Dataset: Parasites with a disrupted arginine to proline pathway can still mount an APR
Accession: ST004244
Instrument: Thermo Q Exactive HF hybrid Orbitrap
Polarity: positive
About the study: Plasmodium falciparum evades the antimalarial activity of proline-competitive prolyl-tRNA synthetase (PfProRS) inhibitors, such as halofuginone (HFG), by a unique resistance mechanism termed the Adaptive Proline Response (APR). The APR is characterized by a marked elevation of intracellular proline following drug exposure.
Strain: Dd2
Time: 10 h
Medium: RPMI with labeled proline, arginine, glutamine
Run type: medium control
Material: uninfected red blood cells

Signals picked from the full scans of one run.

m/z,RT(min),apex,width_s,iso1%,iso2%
84.395,6.78,2.1e6,2,-,-
718.574,6.78,1.3e6,6,-,-
189.643,6.78,1.1e6,4,12,-
759.603,6.78,6.3e5,3,-,-
189.894,6.78,5.0e5,4,-,-
761.618,6.78,4.6e5,3,-,-
84.619,6.78,1.8e6,3,-,-
84.396,6.79,2.3e6,4,-,-
189.640,6.79,1.4e6,4,-,-
189.891,6.79,6.7e5,4,-,-
84.732,6.79,4.6e5,4,-,-
714.543,6.79,4.2e5,4,49,-
747.573,6.80,1.2e6,5,-,-
758.535,6.81,6.7e5,5,-,-
780.551,6.81,3.5e6,10,48,-
746.569,6.81,2.7e6,4,-,-
748.584,6.81,2.0e6,3,49,14
744.554,6.81,1.6e6,3,39,-
764.607,6.81,1.1e6,4,-,-
74.096,6.81,6.7e5,3,-,-
690.542,6.81,4.0e5,3,-,-
124.087,6.82,2.5e6,1,-,-
84.509,6.82,1.0e6,3,-,-
730.537,6.83,1.8e6,3,46,-
81.617,6.83,1.7e6,1,-,-
81.729,6.83,7.9e5,3,-,-
81.729,6.83,5.5e5,3,-,-
183.640,6.83,4.6e5,3,15,-
74.096,6.83,8.9e5,1,-,-
754.535,6.84,4.0e5,4,60,-
720.553,6.84,1.8e6,3,45,10
101.071,6.84,1.1e6,6,-,-
81.618,6.84,1.0e6,3,-,-
100.076,6.85,1.9e6,2,-,-
81.617,6.85,9.8e5,2,-,-
124.087,6.86,3.2e6,2,-,-
198.185,6.86,2.9e6,6,-,-
258.170,6.86,1.1e6,5,15,-
74.096,6.86,1.0e6,3,-,-
166.086,6.86,1.0e6,1,-,-
130.159,6.86,5.2e5,4,-,-
100.084,6.86,4.3e5,3,-,-
124.087,6.87,3.6e6,1,-,-
102.128,6.87,9.0e5,7,-,-
143.118,6.87,6.8e5,1,-,-
100.076,6.87,2.3e6,1,-,-
158.027,6.87,1.1e6,1,-,-
141.000,6.87,4.6e5,5,-,-
187.225,6.88,1.1e6,2,-,-
198.185,6.88,3.4e6,7,-,-
143.118,6.88,7.2e5,5,-,-
422.325,6.88,5.4e5,3,23,-
128.131,6.89,7.3e5,1,-,-
173.130,6.89,1.0e6,1,-,-
382.271,6.89,5.4e5,7,24,-
398.326,6.90,6.0e5,3,26,-
74.096,6.90,1.2e6,2,-,-
776.579,6.90,5.5e5,4,51,14
144.982,6.90,5.0e5,5,-,-
158.027,6.91,1.2e6,3,-,-
260.106,6.91,5.2e5,4,-,-
127.125,6.91,1.0e6,1,-,-
129.134,6.91,4.2e5,1,-,-
100.076,6.92,2.4e6,5,-,-
221.092,6.92,6.5e5,4,15,-
141.000,6.92,4.3e5,4,8,-
774.563,6.92,5.6e5,4,46,-
118.065,6.92,5.3e5,3,-,-
127.125,6.93,1.5e6,1,11,3
74.096,6.93,1.2e6,2,-,-
210.050,6.93,7.1e5,3,9,-
103.054,6.93,4.2e5,3,-,-
173.130,6.93,3.8e6,2,7,4
386.326,6.93,1.1e6,4,24,3
218.100,6.93,7.3e5,3,8,-
172.133,6.93,4.9e5,5,14,52
127.125,6.94,1.3e6,2,-,-
130.098,6.95,4.1e5,1,-,-
196.170,6.96,2.5e6,16,-,-
195.088,6.96,4.8e5,4,-,-
158.027,6.96,1.3e6,4,-,-
118.065,6.96,4.6e5,3,-,-
372.310,6.99,1.6e6,3,22,3
101.071,6.99,1.6e6,6,5,-
182.081,6.99,1.5e6,1,-,-
130.098,6.99,1.2e6,4,-,-
146.165,6.99,4.4e5,1,-,-
173.130,6.99,5.4e5,1,-,-
124.087,7.00,2.3e6,2,-,-
102.128,7.00,8.5e5,2,-,-
172.133,7.00,3.9e5,2,-,-
196.170,7.00,2.5e6,5,-,-
165.055,7.00,9.4e5,1,-,-
195.088,7.00,5.0e5,10,-,-
200.085,7.01,1.2e6,1,-,-
102.128,7.01,9.0e5,3,-,-
130.159,7.01,6.0e5,10,10,-
146.165,7.01,4.9e5,1,-,-
101.071,7.01,1.6e6,5,-,-
194.115,7.01,4.3e5,7,-,-
198.185,7.02,3.3e6,6,-,-
124.087,7.02,2.7e6,2,-,-
226.045,7.02,8.3e5,2,9,-
365.277,7.03,7.1e5,4,25,-
130.098,7.03,7.0e5,2,-,-
165.055,7.04,1.8e6,2,10,-
406.131,7.04,1.2e6,5,-,-
136.076,7.04,1.1e6,3,10,-
343.295,7.04,4.5e5,4,20,-
200.085,7.04,2.3e6,2,-,-
146.165,7.04,5.3e5,2,8,-
74.096,7.05,1.7e6,9,-,-
136.076,7.05,9.0e5,2,-,-
118.065,7.05,4.7e5,5,-,-
124.087,7.05,2.8e6,3,-,-
100.076,7.05,2.3e6,1,-,-
166.086,7.05,1.5e6,1,-,-
644.425,7.05,1.2e6,3,36,7
102.128,7.06,8.5e5,1,-,-
187.225,7.06,9.7e5,2,-,-
100.076,7.07,2.4e6,2,-,-
292.132,7.07,4.4e5,4,14,7
158.027,7.07,1.1e6,1,-,-
184.073,7.08,1.2e6,2,-,-
216.085,7.08,7.1e5,8,-,-
141.000,7.08,4.4e5,7,-,-
187.225,7.08,8.1e5,1,-,-
196.170,7.08,2.3e6,5,-,-
158.027,7.09,9.5e5,1,-,-
166.086,7.09,1.3e6,2,-,-
74.096,7.10,1.6e6,2,-,-
158.027,7.10,9.6e5,2,-,-
166.086,7.11,1.0e6,2,-,-
86.096,7.11,7.6e5,1,-,-
184.073,7.12,3.3e6,2,-,-
132.102,7.12,2.4e6,1,10,-
74.096,7.13,1.3e6,1,-,-
678.469,7.13,7.4e5,5,36,10
74.096,7.14,1.2e6,3,-,-
799.667,7.14,1.0e6,5,-,-
158.027,7.15,9.1e5,3,-,-
102.128,7.15,6.9e5,3,-,-
187.225,7.16,7.1e5,3,-,-
676.453,7.16,4.8e5,4,-,-
176.066,7.16,8.7e5,3,-,-
118.065,7.17,4.3e5,2,-,-
773.652,7.17,4.3e5,4,53,-
100.076,7.18,2.1e6,1,-,-
783.636,7.18,1.4e6,4,53,-
87.100,7.18,8.3e5,1,3,-
174.136,7.18,8.1e5,4,-,-
166.086,7.18,7.1e5,4,-,-
74.096,7.19,2.1e6,3,6,-
176.066,7.19,1.1e6,3,7,-
101.071,7.19,4.9e5,2,-,-
100.076,7.19,2.2e6,2,-,-
158.027,7.19,9.5e5,2,-,-
759.636,7.20,2.1e6,5,51,14
133.032,7.20,4.0e5,1,-,-
74.096,7.21,3.5e6,2,-,-
141.000,7.21,3.9e5,1,-,-
757.620,7.22,3.2e6,4,48,-
198.185,7.22,3.1e6,4,-,-
196.170,7.22,2.4e6,4,-,-
124.087,7.22,1.0e6,1,-,-
102.128,7.22,8.9e5,5,-,-
779.602,7.22,6.9e5,3,39,-
318.167,7.22,5.8e5,23,-,-
781.619,7.22,5.0e5,4,-,-
733.622,7.22,4.8e5,3,59,12
133.032,7.22,1.4e6,1,-,-
144.982,7.22,4.0e5,2,-,-
118.065,7.23,4.5e5,3,-,-
100.076,7.23,2.2e6,3,-,-
124.087,7.23,9.2e5,2,-,-
196.170,7.24,2.4e6,3,13,-
672.421,7.24,5.4e5,4,38,-
194.022,7.24,4.6e5,4,-,-
130.159,7.24,4.5e5,2,-,-
104.053,7.25,9.5e5,3,-,-
133.032,7.25,2.4e6,3,-,-
650.438,7.25,2.2e6,6,37,7
228.098,7.25,4.0e5,4,11,-
100.076,7.26,1.9e6,2,-,-
141.000,7.26,3.9e5,3,-,-
172.133,7.27,4.0e5,11,-,-
730.593,7.27,2.9e6,5,-,-
753.586,7.27,2.2e6,4,47,8
727.572,7.27,1.3e6,4,47,-
751.570,7.27,1.2e6,4,50,-
81.288,7.27,4.0e5,4,-,-
104.053,7.28,7.6e5,2,-,-
130.159,7.28,4.0e5,11,-,-
133.105,7.28,3.8e6,1,-,-
176.066,7.28,1.4e6,2,8,-
176.066,7.29,1.6e6,3,7,-
102.128,7.29,7.6e5,4,-,-
87.100,7.30,1.4e6,4,3,-
133.032,7.30,8.3e5,2,-,-
187.225,7.30,6.7e5,1,-,-
